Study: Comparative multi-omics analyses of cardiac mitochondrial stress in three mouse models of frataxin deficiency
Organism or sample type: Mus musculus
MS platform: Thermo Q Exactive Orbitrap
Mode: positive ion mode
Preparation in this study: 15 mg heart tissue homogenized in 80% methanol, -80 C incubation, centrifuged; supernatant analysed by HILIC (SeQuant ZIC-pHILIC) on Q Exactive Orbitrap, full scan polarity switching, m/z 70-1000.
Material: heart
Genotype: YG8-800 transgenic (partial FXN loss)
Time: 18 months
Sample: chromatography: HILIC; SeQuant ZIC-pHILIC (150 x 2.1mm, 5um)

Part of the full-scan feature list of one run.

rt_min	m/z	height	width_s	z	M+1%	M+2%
10.18	420.014	1.9e5	5	-	-	-
10.18	311.145	1.7e5	6	-	-	-
10.18	79.029	1.7e5	19	-	-	-
10.18	151.096	1.6e5	18	-	-	-
10.18	119.089	1.1e5	16	-	-	-
10.18	404.087	9.4e4	6	-	-	-
10.18	166.097	8.7e4	12	-	-	-
10.18	113.071	7.9e4	24	-	-	-
10.18	143.081	6.9e4	10	-	-	-
10.18	247.128	6.9e4	4	-	-	-
10.18	168.032	6.6e4	5	-	-	-
10.18	213.123	6.2e4	16	-	-	-
10.18	168.123	6.1e4	4	-	-	-
10.18	186.034	6.0e4	11	-	-	-
10.18	529.101	5.6e4	5	-	-	-
10.18	165.113	5.4e4	8	-	-	-
10.18	169.097	3.1e4	8	-	-	-
10.20	263.126	3.1e5	10	-	-	-
10.20	105.042	1.9e5	18	-	-	-
10.20	108.055	1.8e5	12	-	-	-
10.20	184.096	1.7e5	25	-	-	-
10.20	230.139	1.5e5	20	-	-	-
10.20	85.028	1.5e5	8	-	-	-
10.20	269.039	1.4e5	7	-	-	-
10.20	273.018	1.1e5	6	-	-	-
10.20	203.113	9.6e4	8	-	-	-
10.20	126.066	8.0e4	12	-	-	-
10.20	80.049	6.8e4	17	-	-	-
10.20	367.164	6.3e4	11	-	-	-
10.20	795.057	6.1e4	5	-	-	-
10.20	210.054	5.9e4	10	-	-	-
10.20	134.071	5.8e4	6	-	-	-
10.22	465.098	2.6e5	6	-	-	-
10.22	246.181	1.7e5	11	-	-	-
10.22	108.011	1.5e5	5	-	-	-
10.22	126.054	1.2e5	14	-	-	-
10.22	590.112	1.2e5	5	-	-	-
10.22	199.180	1.0e5	22	-	-	-
10.22	507.120	9.0e4	6	-	-	-
10.22	525.043	8.7e4	6	-	-	-
